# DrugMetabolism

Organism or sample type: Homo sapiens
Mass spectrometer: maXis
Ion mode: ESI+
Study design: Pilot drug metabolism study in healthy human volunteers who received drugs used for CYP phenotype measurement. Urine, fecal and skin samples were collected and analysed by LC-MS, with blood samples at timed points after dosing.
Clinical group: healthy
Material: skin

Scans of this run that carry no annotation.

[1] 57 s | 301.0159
221.056 : 100.0%;
186.088 : 28.8%;
301.014 : 23.0%;
223.057 : 17.8%;
185.081 : 12.9%;
222.061 : 12.7%;
187.094 : 7.2%;
204.026 : 5.0%;
299.197 : 5.0%;
205.036 : 4.8%;
213.018 : 4.6%;
219.041 : 4.0%;
85.058 : 3.9%;
149.061 : 3.7%

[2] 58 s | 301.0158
221.057 : 100.0%;
223.057 : 21.0%;
222.066 : 18.8%;
186.090 : 16.9%;
301.013 : 16.4%;
157.083 : 10.0%;
205.041 : 7.2%;
185.079 : 5.9%;
224.054 : 5.8%;
154.071 : 3.4%;
187.094 : 3.4%;
204.024 : 3.0%;
219.044 : 3.0%;
205.013 : 2.6%

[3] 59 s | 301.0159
221.057 : 100.0%;
223.056 : 34.0%;
186.086 : 33.1%;
222.060 : 22.6%;
157.081 : 11.2%;
205.036 : 9.9%;
204.033 : 6.1%;
170.063 : 5.7%;
185.077 : 5.1%;
299.119 : 4.7%;
242.017 : 4.2%;
197.021 : 4.0%;
196.989 : 3.7%;
248.142 : 3.7%

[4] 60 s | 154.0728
154.072 : 100.0%;
114.038 : 41.2%;
105.040 : 12.8%;
125.055 : 9.7%;
139.052 : 9.0%;
134.059 : 8.3%;
128.005 : 7.6%;
135.040 : 7.6%;
126.982 : 7.1%;
113.957 : 6.4%;
140.012 : 4.7%;
119.087 : 3.8%

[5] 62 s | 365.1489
233.079 : 100.0%;
234.085 : 25.7%;
243.101 : 16.2%;
83.052 : 15.2%;
296.110 : 15.2%;
163.070 : 12.9%;
157.078 : 12.4%;
293.967 : 12.4%;
325.297 : 12.4%;
262.826 : 11.9%;
354.372 : 11.4%;
220.048 : 10.5%;
319.160 : 10.5%;
271.027 : 10.0%

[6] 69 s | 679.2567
365.135 : 100.0%;
337.104 : 36.4%;
366.136 : 18.2%;
338.107 : 16.2%;
523.522 : 6.5%;
480.931 : 4.8%;
445.241 : 4.3%;
585.126 : 4.0%;
367.159 : 3.8%;
366.080 : 3.5%;
494.949 : 3.5%;
417.991 : 3.3%;
473.945 : 3.3%;
474.017 : 3.3%

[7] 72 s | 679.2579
365.137 : 100.0%;
337.102 : 59.3%;
366.136 : 26.7%;
365.101 : 15.8%;
338.112 : 14.2%;
326.922 : 11.5%;
502.987 : 9.7%;
443.955 : 6.4%;
465.015 : 5.9%;
458.994 : 5.6%;
479.958 : 5.6%;
563.894 : 5.6%;
480.438 : 5.3%;
441.299 : 4.8%

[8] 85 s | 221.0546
221.057 : 100.0%;
186.089 : 23.2%;
105.029 : 21.5%;
178.932 : 10.2%;
149.132 : 8.2%;
181.035 : 8.2%;
194.078 : 7.8%;
101.936 : 7.5%;
187.093 : 6.5%;
192.999 : 5.5%

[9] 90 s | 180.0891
171.083 : 100.0%;
180.092 : 51.9%;
153.073 : 7.8%;
148.049 : 4.8%;
139.961 : 4.6%;
156.041 : 4.3%;
161.060 : 4.3%

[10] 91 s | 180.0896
171.082 : 100.0%;
180.091 : 89.1%;
162.080 : 25.7%;
125.098 : 22.5%;
143.106 : 22.2%;
98.973 : 11.6%;
139.958 : 11.6%;
109.041 : 10.3%;
161.065 : 8.4%;
97.011 : 8.0%;
83.079 : 7.1%;
144.058 : 7.1%;
170.956 : 6.1%;
163.940 : 5.5%

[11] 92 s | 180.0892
171.084 : 100.0%;
180.090 : 88.9%;
143.103 : 6.2%;
118.043 : 4.3%;
170.076 : 3.9%;
119.051 : 3.2%;
173.862 : 3.1%;
107.085 : 3.0%;
142.062 : 2.6%;
97.097 : 2.4%;
125.091 : 2.4%;
144.055 : 2.2%;
163.947 : 2.2%

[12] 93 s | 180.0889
171.084 : 100.0%;
180.088 : 66.7%;
107.081 : 5.2%;
143.115 : 5.2%;
173.077 : 5.2%;
172.221 : 4.1%;
118.043 : 3.7%;
125.092 : 3.4%;
84.082 : 3.2%;
157.968 : 3.0%;
105.024 : 2.9%;
158.911 : 2.9%;
144.064 : 2.8%;
151.065 : 2.8%

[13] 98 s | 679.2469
365.136 : 100.0%;
337.105 : 45.7%;
366.139 : 32.6%;
512.088 : 6.9%;
550.027 : 6.9%;
365.205 : 6.0%;
338.109 : 5.8%;
367.128 : 5.6%;
410.491 : 5.6%;
376.819 : 5.2%;
460.920 : 5.2%;
598.533 : 5.2%;
183.093 : 5.0%;
508.099 : 5.0%

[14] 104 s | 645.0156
149.056 : 100.0%;
150.058 : 38.9%;
505.390 : 37.5%;
428.829 : 36.1%;
520.355 : 36.1%;
396.129 : 34.7%;
235.084 : 33.3%;
454.040 : 33.3%;
454.986 : 33.3%;
568.670 : 33.3%;
622.023 : 33.3%;
379.443 : 31.9%;
540.012 : 30.6%;
164.909 : 29.2%

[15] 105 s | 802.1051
181.081 : 100.0%;
183.097 : 55.5%;
644.009 : 21.2%;
182.087 : 14.0%;
622.035 : 7.7%;
645.014 : 7.4%;
760.583 : 7.2%;
431.902 : 7.0%;
623.000 : 6.8%;
586.906 : 6.1%;
567.395 : 5.9%;
604.982 : 5.6%;
197.066 : 5.4%;
619.954 : 5.4%

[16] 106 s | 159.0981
141.088 : 100.0%;
159.097 : 28.4%;
97.061 : 28.1%;
106.991 : 15.4%;
128.947 : 13.9%;
142.067 : 10.5%;
145.088 : 9.3%;
131.971 : 8.6%;
124.996 : 8.3%;
113.959 : 7.4%;
139.960 : 7.4%;
79.043 : 7.1%;
129.973 : 6.8%;
95.081 : 5.9%

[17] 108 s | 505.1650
505.167 : 100.0%;
337.104 : 16.2%;
313.096 : 9.6%;
386.931 : 7.8%;
351.066 : 7.5%;
422.943 : 6.8%;
435.513 : 6.8%;
416.034 : 6.4%;
160.959 : 6.1%;
450.515 : 6.1%;
322.867 : 5.9%;
390.966 : 5.6%;
166.091 : 5.4%;
427.970 : 5.4%

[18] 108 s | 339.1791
337.105 : 100.0%;
181.082 : 28.1%;
183.095 : 2.8%;
182.087 : 2.1%

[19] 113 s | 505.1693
505.167 : 100.0%;
337.107 : 30.2%;
342.118 : 10.9%;
319.005 : 10.3%;
163.071 : 9.8%;
339.078 : 9.2%;
485.987 : 9.2%;
210.970 : 8.9%;
334.102 : 8.1%;
318.127 : 7.5%;
395.116 : 7.5%;
267.163 : 7.0%;
143.112 : 6.7%;
209.007 : 6.7%

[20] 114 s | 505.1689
505.167 : 100.0%;
337.105 : 22.6%;
412.204 : 8.7%;
233.073 : 8.0%;
175.036 : 6.1%;
245.035 : 5.5%;
317.130 : 5.5%;
343.115 : 5.1%;
494.158 : 5.1%;
323.095 : 4.4%;
371.073 : 4.4%;
384.436 : 4.4%;
418.017 : 4.0%;
312.968 : 3.8%

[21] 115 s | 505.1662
505.169 : 100.0%;
337.108 : 25.8%;
468.194 : 5.9%;
265.084 : 4.9%;
143.089 : 4.8%;
217.051 : 4.6%;
363.128 : 4.6%;
385.134 : 4.6%;
374.142 : 4.5%;
334.864 : 4.3%;
356.859 : 4.3%;
343.110 : 4.2%;
198.071 : 4.0%;
273.103 : 4.0%

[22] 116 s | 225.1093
225.106 : 100.0%;
174.059 : 6.8%;
206.043 : 6.8%;
147.078 : 5.1%;
207.096 : 5.1%;
83.045 : 4.6%;
127.108 : 4.6%;
153.954 : 4.6%;
207.062 : 4.6%;
105.026 : 4.4%;
163.033 : 4.4%;
183.105 : 4.2%;
185.954 : 4.2%;
195.061 : 4.2%

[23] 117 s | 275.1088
275.110 : 100.0%;
211.925 : 12.2%;
189.020 : 10.1%;
215.042 : 8.3%;
172.998 : 8.0%;
146.091 : 6.9%;
233.075 : 6.6%;
217.102 : 6.2%;
259.128 : 5.9%

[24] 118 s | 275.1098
275.111 : 100.0%;
177.054 : 8.5%;
181.985 : 8.5%;
118.998 : 7.4%;
251.066 : 7.1%;
165.015 : 6.6%;
265.175 : 6.6%;
126.061 : 6.3%;
101.057 : 5.6%;
165.051 : 5.6%;
149.059 : 5.3%;
268.931 : 4.8%;
177.031 : 4.5%;
182.957 : 4.5%

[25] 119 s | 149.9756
149.974 : 100.0%;
105.026 : 47.9%;
93.028 : 20.0%;
147.044 : 16.4%;
98.998 : 10.9%

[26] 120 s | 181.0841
181.082 : 100.0%;
141.950 : 24.5%;
159.972 : 15.3%;
95.046 : 14.6%;
140.952 : 6.7%;
165.050 : 5.7%;
133.023 : 5.4%;
153.086 : 5.4%;
121.098 : 5.2%;
135.049 : 5.2%;
164.070 : 4.9%;
139.071 : 4.7%

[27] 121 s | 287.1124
287.113 : 100.0%;
285.165 : 15.6%;
230.042 : 11.8%;
186.026 : 11.1%;
271.095 : 10.5%;
118.087 : 9.2%;
105.028 : 8.6%;
122.058 : 8.6%;
217.006 : 8.6%;
229.017 : 8.3%;
192.089 : 7.6%;
224.078 : 7.6%;
200.089 : 7.3%;
233.020 : 7.0%

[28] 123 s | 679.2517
365.136 : 100.0%;
337.104 : 43.9%;
366.141 : 25.6%;
338.107 : 11.3%;
481.375 : 4.1%;
119.041 : 4.0%;
420.967 : 4.0%;
523.583 : 3.8%;
164.909 : 3.6%;
283.025 : 3.6%;
278.285 : 3.5%;
209.147 : 3.4%;
106.046 : 3.2%;
518.792 : 3.2%

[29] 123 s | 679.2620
365.134 : 100.0%;
337.105 : 53.8%;
366.136 : 24.8%;
338.108 : 12.5%;
367.142 : 5.6%;
363.288 : 4.5%;
127.039 : 4.3%;
514.196 : 4.0%;
467.024 : 3.8%;
544.929 : 3.8%;
558.586 : 3.8%;
320.970 : 3.6%;
537.065 : 3.5%;
465.103 : 3.4%

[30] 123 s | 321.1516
321.154 : 100.0%;
303.140 : 66.7%;
304.145 : 15.9%;
229.085 : 6.4%;
292.137 : 6.4%;
269.139 : 5.9%;
116.061 : 5.7%;
245.066 : 5.7%;
288.113 : 5.7%;
251.935 : 5.2%;
187.002 : 4.6%;
294.147 : 4.6%;
278.095 : 4.3%;
266.879 : 4.1%

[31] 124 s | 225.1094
225.110 : 100.0%;
207.101 : 2.7%;
126.047 : 2.4%;
159.972 : 2.3%;
169.074 : 2.3%;
206.091 : 2.2%;
169.014 : 1.9%;
212.061 : 1.9%;
173.988 : 1.8%;
217.050 : 1.7%;
121.039 : 1.5%;
204.967 : 1.5%;
143.928 : 1.4%;
180.061 : 1.3%

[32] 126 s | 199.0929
181.085 : 100.0%;
199.093 : 58.4%;
149.057 : 17.4%;
95.043 : 10.1%;
91.048 : 7.7%;
183.102 : 6.6%;
192.995 : 6.4%;
166.058 : 5.8%;
123.079 : 5.4%;
136.951 : 5.4%;
144.090 : 5.2%;
98.971 : 5.1%;
167.062 : 5.1%;
158.957 : 4.9%

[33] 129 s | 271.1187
271.118 : 100.0%;
227.852 : 10.7%;
177.971 : 10.1%;
195.054 : 9.4%;
198.115 : 9.4%;
212.986 : 9.1%;
196.055 : 8.8%;
184.076 : 8.5%;
212.075 : 8.5%;
234.119 : 8.1%;
254.086 : 8.1%;
255.120 : 8.1%;
228.113 : 7.8%;
173.126 : 7.2%

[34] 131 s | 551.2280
337.106 : 100.0%;
338.112 : 40.2%;
303.085 : 22.2%;
365.137 : 11.8%;
327.975 : 11.5%;
349.126 : 11.2%;
525.020 : 10.1%;
237.103 : 9.8%;
400.133 : 9.8%;
420.115 : 9.6%;
429.104 : 9.6%;
153.054 : 9.3%;
277.106 : 8.1%;
287.107 : 8.1%

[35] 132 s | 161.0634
161.063 : 100.0%;
126.041 : 11.8%;
139.031 : 11.4%;
145.013 : 7.1%;
148.051 : 7.1%;
140.037 : 5.8%;
132.017 : 5.2%;
139.049 : 5.2%;
143.065 : 5.0%;
129.033 : 4.6%;
116.040 : 4.2%;
142.924 : 3.1%

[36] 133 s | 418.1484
303.088 : 100.0%;
116.067 : 17.6%;
151.038 : 15.8%;
304.090 : 9.6%;
165.055 : 6.9%;
257.071 : 6.5%;
137.055 : 5.4%;
314.064 : 5.2%;
348.063 : 5.2%;
377.185 : 5.2%;
217.083 : 5.0%;
235.100 : 5.0%;
239.014 : 5.0%;
227.112 : 4.9%

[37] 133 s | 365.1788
365.178 : 100.0%;
347.169 : 25.7%;
348.180 : 5.5%;
223.096 : 1.8%;
181.084 : 1.7%;
201.076 : 1.7%;
334.098 : 1.6%;
321.095 : 1.6%;
193.087 : 1.5%;
319.119 : 1.5%;
304.111 : 1.4%;
173.060 : 1.3%;
199.029 : 1.3%;
258.977 : 1.3%

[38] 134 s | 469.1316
469.132 : 100.0%;
261.104 : 12.0%;
449.079 : 9.3%;
185.037 : 7.3%;
283.147 : 6.9%;
267.057 : 6.4%;
223.085 : 6.2%;
153.053 : 6.0%;
329.125 : 6.0%;
389.080 : 6.0%;
265.118 : 5.8%;
233.079 : 5.6%;
465.220 : 5.5%;
367.675 : 5.3%

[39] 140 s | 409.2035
391.195 : 100.0%;
209.079 : 36.5%;
407.195 : 28.0%;
233.082 : 20.4%;
289.084 : 19.9%;
318.110 : 19.0%;
251.124 : 15.6%;
397.091 : 14.7%;
109.021 : 14.2%;
279.228 : 14.2%;
223.094 : 13.7%;
252.123 : 13.7%;
237.102 : 13.3%;
249.109 : 13.3%

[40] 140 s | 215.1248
215.125 : 100.0%;
198.147 : 49.5%;
139.072 : 23.2%;
142.039 : 12.9%;
111.021 : 12.5%;
199.147 : 10.9%;
199.104 : 9.0%;
98.971 : 8.4%;
196.105 : 7.7%;
155.108 : 7.4%;
156.964 : 7.4%;
130.121 : 6.8%;
163.071 : 6.8%;
181.046 : 6.8%

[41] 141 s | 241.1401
241.142 : 100.0%;
207.137 : 12.8%;
126.054 : 11.0%;
161.057 : 9.4%;
182.050 : 8.6%;
123.077 : 7.6%;
205.122 : 7.0%;
174.050 : 6.3%;
104.891 : 5.6%;
81.066 : 5.0%;
158.995 : 5.0%;
183.061 : 5.0%;
147.123 : 4.9%;
179.115 : 4.7%

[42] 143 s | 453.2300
453.233 : 100.0%;
435.219 : 14.9%;
409.181 : 8.5%;
243.071 : 4.0%;
251.124 : 3.5%;
410.170 : 3.1%;
225.108 : 3.0%;
321.134 : 2.8%;
135.055 : 2.8%;
167.067 : 2.6%;
237.129 : 2.6%;
244.082 : 2.6%;
149.058 : 2.6%;
234.089 : 2.6%

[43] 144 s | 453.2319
453.230 : 100.0%;
267.153 : 12.0%;
451.217 : 11.7%;
209.077 : 9.1%;
435.215 : 9.0%;
267.122 : 6.9%;
265.098 : 5.6%;
181.048 : 5.3%;
265.140 : 5.0%;
436.221 : 4.7%;
283.157 : 4.4%;
388.686 : 4.1%;
269.121 : 4.0%;
281.136 : 3.8%

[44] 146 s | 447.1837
447.184 : 100.0%;
265.143 : 27.6%;
285.123 : 9.3%;
247.129 : 4.2%;
261.105 : 3.2%;
203.052 : 2.9%;
193.085 : 2.9%;
266.150 : 2.8%;
249.140 : 2.7%;
123.039 : 2.7%;
223.129 : 2.4%;
287.105 : 2.4%;
234.077 : 2.4%;
229.121 : 2.3%

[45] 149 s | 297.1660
297.168 : 100.0%;
295.147 : 11.6%;
279.155 : 7.4%;
178.970 : 7.0%;
210.126 : 6.4%;
128.985 : 6.2%;
223.084 : 5.8%;
275.081 : 5.8%;
197.076 : 5.6%;
118.069 : 5.4%;
163.112 : 5.4%;
120.099 : 5.2%;
187.142 : 5.2%;
279.187 : 5.2%

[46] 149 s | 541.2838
541.285 : 100.0%;
283.151 : 23.4%;
523.273 : 15.9%;
539.182 : 13.8%;
337.105 : 12.1%;
181.050 : 9.8%;
281.134 : 9.1%;
524.270 : 6.7%;
249.106 : 6.2%;
267.154 : 5.9%;
250.116 : 4.8%;
284.152 : 4.8%;
297.160 : 3.8%;
282.138 : 3.2%

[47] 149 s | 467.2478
467.250 : 100.0%;
303.085 : 69.5%;
435.218 : 26.5%;
261.111 : 17.2%;
465.185 : 15.0%;
239.119 : 11.7%;
286.086 : 11.5%;
285.073 : 11.2%;
267.149 : 11.0%;
151.037 : 9.7%;
377.156 : 8.8%;
436.221 : 8.0%;
231.057 : 7.8%;
287.194 : 7.8%

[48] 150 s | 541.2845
541.284 : 100.0%;
337.104 : 12.4%;
523.279 : 10.8%;
297.168 : 10.0%;
539.191 : 9.7%;
497.216 : 6.5%;
249.112 : 6.3%;
283.152 : 6.3%;
267.157 : 5.5%;
523.240 : 5.2%;
281.136 : 5.1%;
321.085 : 4.4%;
267.114 : 4.4%;
151.040 : 4.2%

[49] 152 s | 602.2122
249.112 : 100.0%;
602.210 : 27.9%;
267.121 : 23.9%;
250.121 : 11.1%;
521.684 : 10.2%;
365.143 : 9.7%;
167.067 : 7.9%;
522.188 : 6.8%;
521.188 : 6.2%;
307.118 : 4.7%;
189.095 : 4.6%;
415.128 : 4.1%;
237.114 : 3.9%;
445.194 : 3.8%

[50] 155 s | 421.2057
421.205 : 100.0%;
261.110 : 9.4%;
217.078 : 9.2%;
205.079 : 8.6%;
173.088 : 7.6%;
209.118 : 7.4%;
334.059 : 7.4%;
325.133 : 7.2%;
387.139 : 7.2%;
262.101 : 6.7%;
419.229 : 6.3%;
245.167 : 6.1%;
135.117 : 5.8%;
263.051 : 5.8%

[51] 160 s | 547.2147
547.216 : 100.0%;
337.103 : 63.8%;
338.102 : 15.0%;
307.151 : 12.1%;
545.204 : 7.9%;
233.079 : 4.6%;
509.222 : 4.1%;
283.089 : 3.7%;
301.042 : 3.6%;
445.187 : 3.6%;
233.118 : 3.3%;
301.101 : 3.3%;
149.060 : 3.2%;
177.013 : 3.2%

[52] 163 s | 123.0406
123.040 : 100.0%;
79.048 : 47.8%;
105.031 : 16.1%;
99.928 : 2.4%;
95.056 : 2.3%;
80.051 : 2.1%;
106.028 : 1.9%

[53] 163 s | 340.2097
338.107 : 100.0%;
133.082 : 87.9%;
89.053 : 67.8%;
177.112 : 41.3%;
163.077 : 30.6%;
102.064 : 27.9%;
124.078 : 18.5%;
155.096 : 15.3%;
199.122 : 13.7%;
267.152 : 13.5%;
146.094 : 13.0%;
111.066 : 11.0%;
167.068 : 11.0%;
181.048 : 10.7%

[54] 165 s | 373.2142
89.055 : 100.0%;
188.099 : 86.3%;
166.091 : 69.5%;
133.080 : 59.5%;
373.213 : 50.0%;
144.070 : 47.3%;
221.137 : 26.3%;
177.110 : 24.0%;
210.115 : 22.5%;
210.135 : 18.7%;
149.060 : 17.2%;
353.121 : 15.6%;
107.068 : 14.1%;
232.127 : 14.1%

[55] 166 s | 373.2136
211.169 : 100.0%;
193.156 : 52.4%;
135.114 : 29.9%;
166.086 : 21.6%;
109.098 : 21.1%;
175.147 : 16.3%;
89.055 : 16.0%;
137.093 : 14.0%;
133.096 : 13.4%;
191.140 : 13.1%;
177.107 : 11.7%;
194.159 : 11.4%;
144.075 : 10.6%;
212.169 : 9.8%

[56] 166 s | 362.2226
133.083 : 100.0%;
89.054 : 45.8%;
163.074 : 37.1%;
80.051 : 25.5%;
124.076 : 24.3%;
347.192 : 21.5%;
102.063 : 19.1%;
302.110 : 15.9%;
107.065 : 15.1%;
263.125 : 14.7%;
120.072 : 13.5%;
167.078 : 13.5%;
204.062 : 13.5%;
262.072 : 13.5%

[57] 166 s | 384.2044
384.204 : 100.0%;
89.055 : 11.1%;
133.082 : 5.9%;
80.050 : 5.8%;
365.153 : 5.8%;
155.093 : 5.4%;
149.054 : 5.0%;
177.111 : 4.6%;
223.131 : 4.1%;
161.126 : 4.0%;
224.128 : 3.9%;
345.099 : 3.6%;
381.697 : 3.4%;
237.110 : 3.3%

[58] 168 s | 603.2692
415.164 : 100.0%;
416.166 : 16.4%;
245.070 : 10.7%;
263.083 : 9.0%;
291.118 : 6.4%;
417.169 : 6.3%;
227.059 : 5.4%;
433.171 : 3.8%;
419.160 : 3.1%;
337.110 : 2.4%;
413.130 : 2.3%;
601.299 : 2.1%

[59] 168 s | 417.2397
415.167 : 100.0%;
144.073 : 89.9%;
263.079 : 64.6%;
188.102 : 63.0%;
133.082 : 62.5%;
89.054 : 57.5%;
166.087 : 44.9%;
177.107 : 40.2%;
245.067 : 33.9%;
210.116 : 18.5%;
221.144 : 16.0%;
254.141 : 15.4%;
415.103 : 14.2%;
232.127 : 11.3%

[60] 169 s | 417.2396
89.055 : 100.0%;
166.087 : 59.1%;
188.101 : 58.6%;
144.075 : 53.1%;
133.081 : 39.5%;
415.167 : 32.6%;
177.109 : 32.1%;
232.129 : 31.2%;
210.113 : 26.1%;
401.160 : 21.3%;
415.251 : 19.6%;
263.081 : 17.6%;
417.237 : 16.4%;
415.107 : 14.8%
